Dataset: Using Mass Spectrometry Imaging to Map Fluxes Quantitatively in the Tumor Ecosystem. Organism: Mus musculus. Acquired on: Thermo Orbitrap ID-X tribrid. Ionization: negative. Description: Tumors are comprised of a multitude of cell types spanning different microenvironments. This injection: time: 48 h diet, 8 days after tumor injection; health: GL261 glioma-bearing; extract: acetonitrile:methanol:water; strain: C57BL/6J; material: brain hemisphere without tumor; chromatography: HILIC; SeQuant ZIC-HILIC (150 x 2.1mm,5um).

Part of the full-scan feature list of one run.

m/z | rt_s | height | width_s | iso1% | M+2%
156.946 | 442 | 1.9e4 | 11 | - | -
275.023 | 442 | 1.3e4 | 7 | - | -
320.068 | 442 | 1.1e4 | 9 | - | -
216.929 | 442 | 1.0e4 | 17 | - | -
75.009 | 442 | 1.0e4 | 8 | - | -
179.053 | 442 | 9.1e3 | 7 | - | -
314.881 | 442 | 8.6e3 | 13 | - | -
95.980 | 442 | 8.4e3 | 13 | - | -
96.960 | 442 | 6.8e3 | 27 | - | -
104.044 | 442 | 6.5e3 | 11 | - | -
223.046 | 442 | 6.0e3 | 15 | - | -
316.955 | 442 | 5.7e3 | 7 | - | -
314.906 | 442 | 4.9e3 | 25 | - | -
300.980 | 442 | 4.3e3 | 11 | - | -
308.993 | 442 | 3.9e3 | 7 | - | -
102.056 | 442 | 3.8e3 | 29 | - | -
198.918 | 442 | 3.8e3 | 21 | - | -
356.862 | 442 | 3.7e3 | 17 | - | -
351.075 | 442 | 3.6e3 | 7 | - | -
274.873 | 442 | 3.2e3 | 17 | - | -
74.991 | 442 | 3.1e3 | 17 | - | -
274.026 | 442 | 3.0e3 | 7 | - | -
99.009 | 442 | 2.9e3 | 17 | - | -
72.993 | 442 | 2.6e3 | 11 | - | -
175.947 | 442 | 2.6e3 | 13 | - | -
141.019 | 442 | 2.6e3 | 13 | - | -
362.997 | 442 | 2.6e3 | 7 | - | -
259.971 | 442 | 2.4e3 | 23 | - | -
217.989 | 442 | 2.4e3 | 19 | - | -
297.956 | 442 | 2.3e3 | 19 | - | -
232.940 | 442 | 2.1e3 | 9 | - | -
215.020 | 442 | 1.9e3 | 13 | - | -
396.855 | 442 | 1.7e3 | 19 | - | -
143.071 | 442 | 1.3e3 | 156 | - | -
187.025 | 442 | 1.3e3 | 19 | - | -
161.046 | 444 | 2.2e4 | 9 | - | -
234.914 | 444 | 2.0e4 | 21 | - | -
299.015 | 444 | 1.2e4 | 15 | - | -
193.036 | 444 | 1.2e4 | 11 | - | -
71.014 | 444 | 1.1e4 | 9 | - | -
278.982 | 444 | 8.9e3 | 11 | - | -
359.120 | 444 | 8.0e3 | 9 | - | -
239.078 | 444 | 7.1e3 | 11 | - | -
225.062 | 444 | 7.0e3 | 11 | - | -
201.038 | 444 | 6.9e3 | 9 | - | -
314.966 | 444 | 6.5e3 | 9 | - | -
125.025 | 444 | 6.0e3 | 11 | - | -
156.936 | 444 | 4.5e3 | 15 | - | -
285.020 | 444 | 3.6e3 | 9 | - | -
357.000 | 444 | 3.1e3 | 11 | - | -
396.993 | 444 | 2.9e3 | 9 | - | -
113.024 | 444 | 2.2e3 | 33 | - | -
336.887 | 444 | 2.0e3 | 21 | - | -
340.971 | 444 | 2.0e3 | 13 | - | -
97.030 | 444 | 1.7e3 | 11 | - | -
313.969 | 444 | 1.7e3 | 8 | - | -
91.030 | 444 | 1.6e3 | 15 | - | -
135.030 | 446 | 1.7e4 | 15 | - | -
149.009 | 446 | 8.5e3 | 8 | - | -
314.880 | 446 | 6.6e3 | 23 | - | -
236.988 | 446 | 6.5e3 | 11 | - | -
154.947 | 446 | 6.4e3 | 11 | - | -
99.926 | 446 | 6.1e3 | 11 | - | -
435.120 | 446 | 4.8e3 | 11 | - | -
100.986 | 446 | 3.9e3 | 15 | - | -
283.030 | 446 | 3.0e3 | 11 | - | -
355.011 | 446 | 2.9e3 | 11 | - | -
133.021 | 446 | 2.5e3 | 11 | - | -
261.039 | 446 | 2.5e3 | 9 | - | -
320.076 | 446 | 2.2e3 | 11 | - | -
235.992 | 446 | 2.0e3 | 13 | - | -
241.031 | 446 | 1.5e3 | 11 | - | -
152.986 | 446 | 1.5e3 | 23 | - | -
245.028 | 446 | 1.4e3 | 9 | - | -
176.944 | 446 | 1.3e3 | 25 | - | -
361.008 | 447 | 3.9e3 | 11 | - | -
221.013 | 447 | 2.8e3 | 13 | - | -
263.039 | 447 | 2.4e3 | 13 | - | -
418.975 | 447 | 2.1e3 | 9 | - | -
107.934 | 447 | 1.6e3 | 19 | - | -
149.009 | 449 | 2.4e4 | 8 | - | -
253.057 | 449 | 1.8e4 | 12 | 13 | -
252.925 | 449 | 1.8e4 | 15 | - | -
205.035 | 449 | 1.3e4 | 13 | 7 | -
207.015 | 449 | 1.3e4 | 13 | - | -
172.958 | 449 | 1.2e4 | 10 | - | -
134.047 | 449 | 7.0e3 | 19 | - | -
118.918 | 449 | 6.5e3 | 13 | - | -
312.891 | 449 | 6.0e3 | 23 | - | -
75.962 | 449 | 5.7e3 | 19 | - | -
132.030 | 449 | 5.3e3 | 13 | - | -
314.889 | 449 | 3.7e3 | 12 | - | -
161.009 | 449 | 2.9e3 | 15 | - | -
294.916 | 449 | 2.4e3 | 27 | - | -
565.012 | 449 | 2.1e3 | 12 | - | -
131.035 | 449 | 1.9e3 | 15 | - | -
235.914 | 449 | 1.9e3 | 25 | - | -
233.030 | 449 | 1.7e3 | 29 | - | -
320.997 | 449 | 1.6e3 | 13 | - | -
255.228 | 449 | 1.4e3 | 17 | - | -
